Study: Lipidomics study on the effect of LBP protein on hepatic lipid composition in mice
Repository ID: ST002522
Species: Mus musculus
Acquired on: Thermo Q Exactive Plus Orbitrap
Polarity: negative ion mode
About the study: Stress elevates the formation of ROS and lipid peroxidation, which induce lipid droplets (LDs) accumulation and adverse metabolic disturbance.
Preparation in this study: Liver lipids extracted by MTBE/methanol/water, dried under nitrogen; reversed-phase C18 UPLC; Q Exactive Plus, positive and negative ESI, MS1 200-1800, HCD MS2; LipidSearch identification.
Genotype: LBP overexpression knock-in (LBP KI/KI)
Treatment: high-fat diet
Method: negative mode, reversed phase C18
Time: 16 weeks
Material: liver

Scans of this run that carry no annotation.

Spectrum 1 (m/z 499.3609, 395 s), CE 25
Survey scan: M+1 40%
110.937 | 14
125.095 | 100
158.977 | 19
164.926 | 16
174.955 | 28
187.096 | 56
226.965 | 16
243.122 | 44
255.231 | 96
261.132 | 47
294.885 | 37
304.914 | 19
499.361 | 49

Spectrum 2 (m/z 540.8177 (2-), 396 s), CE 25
158.753 | 51
180.775 | 47
190.927 | 50
194.696 | 42
227.343 | 42
229.791 | 80
255.231 | 80
322.263 | 49
394.785 | 48
404.856 | 46
437.943 | 48
480.307 | 100
545.372 | 44
686.287 | 46

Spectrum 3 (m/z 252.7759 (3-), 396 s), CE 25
87.662 | 19
104.211 | 16
104.788 | 16
126.903 | 39
184.904 | 18
230.559 | 24
252.776 | 100
284.209 | 19
315.463 | 18
323.840 | 19
459.668 | 18
689.748 | 20

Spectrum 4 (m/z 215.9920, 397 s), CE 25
144.007 | 2
215.992 | 100

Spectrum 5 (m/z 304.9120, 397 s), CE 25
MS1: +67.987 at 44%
146.959 | 16
158.977 | 6
174.954 | 100
304.913 | 4

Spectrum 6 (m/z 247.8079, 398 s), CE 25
81.286 | 2
110.945 | 3
119.445 | 2
125.323 | 2
175.416 | 2
177.278 | 2
183.398 | 2
206.664 | 3
247.808 | 100

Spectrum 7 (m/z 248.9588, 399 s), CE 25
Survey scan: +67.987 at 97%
112.984 | 100
180.911 | 23

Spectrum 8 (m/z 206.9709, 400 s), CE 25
118.991 | 15
161.044 | 7
162.981 | 100
206.971 | 47

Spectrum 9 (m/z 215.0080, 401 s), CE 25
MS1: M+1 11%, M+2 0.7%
214.959 | 1
214.969 | 1
215.008 | 100
215.047 | 1
215.057 | 1
215.127 | 1

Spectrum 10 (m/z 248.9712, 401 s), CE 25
112.984 | 63
180.910 | 16
248.971 | 100

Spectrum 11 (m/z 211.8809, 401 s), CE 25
126.903 | 100
154.061 | 4
211.881 | 24

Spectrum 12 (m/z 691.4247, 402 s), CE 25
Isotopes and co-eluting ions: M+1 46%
126.903 | 100
446.475 | 4

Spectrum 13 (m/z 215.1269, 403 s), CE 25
214.969 | 1
215.008 | 100
215.047 | 1
215.057 | 1
215.126 | 1

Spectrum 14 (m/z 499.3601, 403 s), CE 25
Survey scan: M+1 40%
125.095 | 95
148.003 | 11
158.975 | 12
174.955 | 18
187.096 | 45
190.820 | 12
226.964 | 18
243.122 | 45
250.897 | 14
255.232 | 100
261.132 | 63
294.887 | 56
304.912 | 13
499.361 | 45

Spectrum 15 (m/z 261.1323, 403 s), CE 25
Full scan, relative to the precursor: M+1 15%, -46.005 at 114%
94.899 | 4
125.095 | 38
126.904 | 14
187.096 | 100
214.925 | 9
229.964 | 8
261.132 | 48

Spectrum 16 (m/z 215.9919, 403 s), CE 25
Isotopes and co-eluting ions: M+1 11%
144.007 | 2
215.991 | 100

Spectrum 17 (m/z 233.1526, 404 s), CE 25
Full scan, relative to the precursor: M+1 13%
97.064 | 18
100.924 | 6
115.919 | 3
116.919 | 3
136.930 | 8
159.064 | 34
164.924 | 48
165.038 | 9
176.941 | 4
186.946 | 6
188.941 | 7
226.963 | 6
226.988 | 5
233.153 | 100

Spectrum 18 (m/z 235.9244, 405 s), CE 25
87.924 | 9
89.195 | 5
98.273 | 8
103.918 | 52
146.937 | 9
151.025 | 8
157.804 | 6
168.026 | 100
190.926 | 12
201.554 | 6
227.952 | 11

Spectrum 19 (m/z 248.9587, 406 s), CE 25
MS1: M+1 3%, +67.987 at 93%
112.984 | 100
180.910 | 24

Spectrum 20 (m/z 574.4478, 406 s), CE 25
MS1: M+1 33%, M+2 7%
144.906 | 1
574.448 | 100

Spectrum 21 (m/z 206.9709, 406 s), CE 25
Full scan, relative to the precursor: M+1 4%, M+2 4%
118.991 | 15
161.044 | 6
162.981 | 100
206.971 | 46

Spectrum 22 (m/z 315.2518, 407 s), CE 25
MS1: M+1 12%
88.898 | 1
112.984 | 4
144.897 | 2
178.896 | 2
178.947 | 2
178.955 | 2
222.801 | 1
246.883 | 3
246.943 | 3
297.242 | 2
315.252 | 100

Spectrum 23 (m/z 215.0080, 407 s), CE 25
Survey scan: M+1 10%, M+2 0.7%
214.958 | 1
215.008 | 100
215.047 | 1
215.056 | 1

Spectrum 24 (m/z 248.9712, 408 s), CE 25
112.984 | 69
180.911 | 18
248.971 | 100

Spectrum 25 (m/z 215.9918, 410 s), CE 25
144.007 | 2
215.992 | 100

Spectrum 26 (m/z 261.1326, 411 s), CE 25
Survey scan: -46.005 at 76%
90.931 | 5
100.093 | 4
125.096 | 41
126.903 | 17
146.922 | 6
159.064 | 5
187.096 | 100
214.924 | 15
230.742 | 5
261.133 | 58

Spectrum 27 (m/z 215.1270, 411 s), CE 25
214.959 | 1
215.008 | 100
215.047 | 1
215.057 | 1
215.126 | 1

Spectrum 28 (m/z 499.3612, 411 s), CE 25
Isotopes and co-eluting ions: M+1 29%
79.897 | 8
84.998 | 10
125.095 | 92
144.899 | 9
158.977 | 12
187.095 | 41
229.963 | 11
243.122 | 30
255.231 | 100
261.133 | 51
272.990 | 10
294.884 | 47
362.873 | 12
499.366 | 45

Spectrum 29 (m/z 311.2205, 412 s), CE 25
146.959 | 11
174.954 | 100
293.210 | 5
311.220 | 21

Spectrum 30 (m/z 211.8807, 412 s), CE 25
126.903 | 100
211.881 | 21

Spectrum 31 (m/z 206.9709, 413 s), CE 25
118.991 | 15
161.044 | 6
162.981 | 100
206.971 | 46

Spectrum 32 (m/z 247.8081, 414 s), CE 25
76.228 | 4
78.672 | 4
98.272 | 4
144.906 | 4
158.653 | 4
175.701 | 5
200.663 | 4
227.314 | 11
230.548 | 4
247.808 | 100

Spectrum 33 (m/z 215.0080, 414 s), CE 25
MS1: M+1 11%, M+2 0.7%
215.008 | 100
215.047 | 1
215.057 | 1
215.127 | 1

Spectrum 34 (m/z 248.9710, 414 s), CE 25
112.984 | 83
180.910 | 20
248.971 | 100

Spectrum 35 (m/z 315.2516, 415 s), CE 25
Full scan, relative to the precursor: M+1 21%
110.939 | 2
110.947 | 2
112.984 | 5
178.896 | 3
178.947 | 3
202.885 | 2
227.052 | 5
246.885 | 3
246.943 | 4
297.241 | 2
315.251 | 100

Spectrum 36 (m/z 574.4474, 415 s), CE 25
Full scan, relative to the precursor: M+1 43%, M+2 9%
99.030 | 1
153.940 | 1
168.045 | 1
227.773 | 3
235.205 | 1
362.798 | 1
384.102 | 1
574.447 | 100

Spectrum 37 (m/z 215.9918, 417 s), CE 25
144.007 | 3
215.991 | 100

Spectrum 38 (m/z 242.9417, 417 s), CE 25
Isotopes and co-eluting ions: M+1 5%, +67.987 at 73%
146.959 | 29
174.954 | 100

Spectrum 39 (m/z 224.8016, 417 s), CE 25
85.037 | 1
89.023 | 2
126.903 | 7
156.997 | 1
157.011 | 1
182.779 | 1
224.801 | 100

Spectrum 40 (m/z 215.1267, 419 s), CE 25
214.959 | 1
214.969 | 1
215.008 | 100
215.046 | 1
215.057 | 1
215.125 | 1

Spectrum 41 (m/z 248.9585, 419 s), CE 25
112.984 | 100
180.911 | 24

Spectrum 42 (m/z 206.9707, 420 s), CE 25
118.991 | 16
121.028 | 4
161.043 | 6
162.981 | 100
206.971 | 48

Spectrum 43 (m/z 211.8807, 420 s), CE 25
126.903 | 100
211.880 | 21

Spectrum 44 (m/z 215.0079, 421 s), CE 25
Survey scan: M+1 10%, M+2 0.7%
215.008 | 100
215.047 | 1
215.057 | 1

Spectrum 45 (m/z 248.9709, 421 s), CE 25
112.984 | 68
180.910 | 16
248.971 | 100

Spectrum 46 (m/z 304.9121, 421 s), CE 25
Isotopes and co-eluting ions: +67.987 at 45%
146.959 | 17
158.977 | 6
174.954 | 100
227.959 | 4

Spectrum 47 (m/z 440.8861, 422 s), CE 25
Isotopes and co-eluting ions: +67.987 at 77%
158.978 | 15
174.954 | 91
223.200 | 9
227.810 | 15
304.912 | 100

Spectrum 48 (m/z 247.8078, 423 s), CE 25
110.934 | 4
180.031 | 7
244.152 | 4
247.808 | 100

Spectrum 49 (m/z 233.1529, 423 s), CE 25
89.095 | 3
97.064 | 12
100.924 | 4
116.919 | 5
136.931 | 9
145.922 | 3
159.064 | 41
164.924 | 52
165.039 | 10
176.942 | 4
186.944 | 4
188.942 | 8
229.915 | 5
233.153 | 100

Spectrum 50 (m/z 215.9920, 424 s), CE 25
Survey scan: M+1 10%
144.007 | 2
215.991 | 100

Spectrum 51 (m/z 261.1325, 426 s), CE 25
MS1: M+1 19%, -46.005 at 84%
125.095 | 42
126.903 | 19
187.096 | 100
214.925 | 12
261.132 | 41

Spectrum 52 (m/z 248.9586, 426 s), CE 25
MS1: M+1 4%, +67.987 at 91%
112.984 | 100
180.911 | 27

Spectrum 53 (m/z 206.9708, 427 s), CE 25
118.991 | 17
121.028 | 4
161.044 | 6
162.981 | 100
206.971 | 46

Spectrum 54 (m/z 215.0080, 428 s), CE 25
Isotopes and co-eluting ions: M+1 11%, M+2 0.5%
214.958 | 1
215.008 | 100
215.047 | 1
215.056 | 1
215.127 | 1

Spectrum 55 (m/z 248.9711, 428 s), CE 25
112.984 | 85
180.910 | 21
248.971 | 100

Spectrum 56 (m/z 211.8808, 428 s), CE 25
126.903 | 100
211.881 | 22

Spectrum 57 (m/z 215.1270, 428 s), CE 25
214.958 | 1
215.008 | 100
215.126 | 1

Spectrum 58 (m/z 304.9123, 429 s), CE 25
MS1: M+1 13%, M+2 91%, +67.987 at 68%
146.959 | 15
158.977 | 6
174.954 | 100
304.913 | 4

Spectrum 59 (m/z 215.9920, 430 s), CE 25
144.007 | 2
215.992 | 100

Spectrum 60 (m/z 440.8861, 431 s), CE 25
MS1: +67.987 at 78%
135.079 | 7
158.977 | 15
174.954 | 88
224.005 | 6
304.912 | 100
328.703 | 7

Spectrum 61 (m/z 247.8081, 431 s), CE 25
174.083 | 4
180.033 | 5
247.808 | 100

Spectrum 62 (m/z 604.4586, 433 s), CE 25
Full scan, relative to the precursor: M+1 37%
92.367 | 2
231.588 | 3
244.722 | 2
388.502 | 2
604.459 | 100

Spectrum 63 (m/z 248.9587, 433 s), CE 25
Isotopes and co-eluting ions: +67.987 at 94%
112.984 | 100
180.910 | 22

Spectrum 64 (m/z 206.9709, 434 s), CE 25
118.991 | 16
161.044 | 7
162.981 | 100
206.971 | 46

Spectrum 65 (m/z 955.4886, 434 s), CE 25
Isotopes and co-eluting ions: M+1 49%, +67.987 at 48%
245.022 | 13
281.246 | 100
283.241 | 29
327.231 | 62
406.311 | 12
468.418 | 12
755.818 | 14
819.513 | 84
843.452 | 14
855.350 | 13

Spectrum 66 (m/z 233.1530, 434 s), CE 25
94.123 | 3
97.064 | 15
100.924 | 4
109.952 | 3
116.919 | 6
136.931 | 11
159.065 | 32
164.924 | 41
165.038 | 8
186.944 | 4
188.941 | 6
227.287 | 8
233.153 | 100

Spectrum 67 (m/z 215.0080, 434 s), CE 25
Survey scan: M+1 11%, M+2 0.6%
214.959 | 1
215.008 | 100
215.127 | 1

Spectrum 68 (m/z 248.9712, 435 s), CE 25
112.984 | 90
180.911 | 22
248.971 | 100

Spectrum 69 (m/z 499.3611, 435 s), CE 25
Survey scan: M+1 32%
125.095 | 100
126.903 | 16
158.977 | 30
174.953 | 11
187.096 | 51
226.963 | 13
228.989 | 16
243.122 | 43
250.895 | 12
255.231 | 90
261.133 | 54
294.886 | 39
450.175 | 9
499.361 | 47

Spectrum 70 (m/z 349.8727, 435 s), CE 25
104.038 | 2
126.903 | 9
226.991 | 4
227.017 | 3
234.078 | 2
265.147 | 3
349.872 | 100

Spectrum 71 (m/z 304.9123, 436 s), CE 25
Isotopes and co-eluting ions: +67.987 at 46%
146.959 | 22
158.977 | 7
174.954 | 100
304.911 | 5

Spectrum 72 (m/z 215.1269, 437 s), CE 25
214.959 | 1
215.008 | 100
215.047 | 1
215.057 | 1
215.126 | 1

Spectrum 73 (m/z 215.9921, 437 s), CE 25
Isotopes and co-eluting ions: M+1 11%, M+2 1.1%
144.007 | 2
215.991 | 100

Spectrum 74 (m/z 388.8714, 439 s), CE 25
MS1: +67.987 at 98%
108.909 | 14
110.934 | 16
146.959 | 18
174.954 | 100
184.947 | 13
227.961 | 28
269.767 | 12

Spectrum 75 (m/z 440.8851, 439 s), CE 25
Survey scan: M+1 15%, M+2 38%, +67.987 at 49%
144.901 | 9
158.976 | 11
174.954 | 100
227.803 | 18
227.827 | 15
257.226 | 9
304.912 | 96

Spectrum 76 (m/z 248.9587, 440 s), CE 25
112.984 | 100
180.910 | 22

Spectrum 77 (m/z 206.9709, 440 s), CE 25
118.991 | 15
161.044 | 6
162.981 | 100
206.971 | 47

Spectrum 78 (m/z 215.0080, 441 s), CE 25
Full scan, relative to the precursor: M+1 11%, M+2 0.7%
214.958 | 1
215.008 | 100
215.056 | 1
215.127 | 1

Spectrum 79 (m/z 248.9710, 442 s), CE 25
112.984 | 87
180.910 | 19
248.971 | 100

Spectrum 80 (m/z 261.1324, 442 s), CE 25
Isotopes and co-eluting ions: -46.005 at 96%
125.095 | 37
126.903 | 13
187.096 | 100
214.925 | 7
226.986 | 9
261.133 | 51

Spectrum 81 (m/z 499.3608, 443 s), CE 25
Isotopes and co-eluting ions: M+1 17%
125.095 | 82
158.976 | 34
180.063 | 11
187.096 | 42
198.006 | 11
217.041 | 12
226.964 | 32
243.122 | 51
248.773 | 13
255.231 | 100
261.131 | 50
294.885 | 52
362.881 | 14
499.360 | 52

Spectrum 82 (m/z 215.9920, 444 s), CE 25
144.007 | 3
215.992 | 100

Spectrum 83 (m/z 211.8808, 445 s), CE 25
126.903 | 100
211.881 | 23

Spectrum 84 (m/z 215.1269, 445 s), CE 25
214.959 | 1
215.008 | 100
215.047 | 1
215.056 | 1
215.126 | 1

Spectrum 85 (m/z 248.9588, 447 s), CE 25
112.984 | 100
180.911 | 22

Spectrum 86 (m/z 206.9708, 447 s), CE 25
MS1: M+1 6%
118.991 | 15
161.044 | 6
162.981 | 100
206.971 | 46

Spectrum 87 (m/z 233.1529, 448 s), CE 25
97.064 | 19
100.924 | 4
116.919 | 5
123.020 | 3
126.903 | 4
136.930 | 6
159.064 | 40
164.924 | 39
165.038 | 11
186.946 | 6
188.942 | 7
227.926 | 5
227.947 | 5
233.153 | 100

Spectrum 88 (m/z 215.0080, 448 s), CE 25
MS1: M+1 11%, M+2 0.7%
215.008 | 100
215.047 | 1
215.057 | 1
215.126 | 1

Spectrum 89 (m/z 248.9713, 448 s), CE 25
112.984 | 87
180.911 | 18
248.971 | 100

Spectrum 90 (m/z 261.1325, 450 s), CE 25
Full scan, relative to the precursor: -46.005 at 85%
80.914 | 6
90.932 | 6
125.095 | 46
126.903 | 50
146.922 | 11
169.085 | 5
187.096 | 100
214.925 | 12
215.007 | 5
216.818 | 6
224.207 | 5
228.761 | 9
261.132 | 60

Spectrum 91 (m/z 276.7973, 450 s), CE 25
126.903 | 40
144.003 | 3
174.954 | 8
276.797 | 100
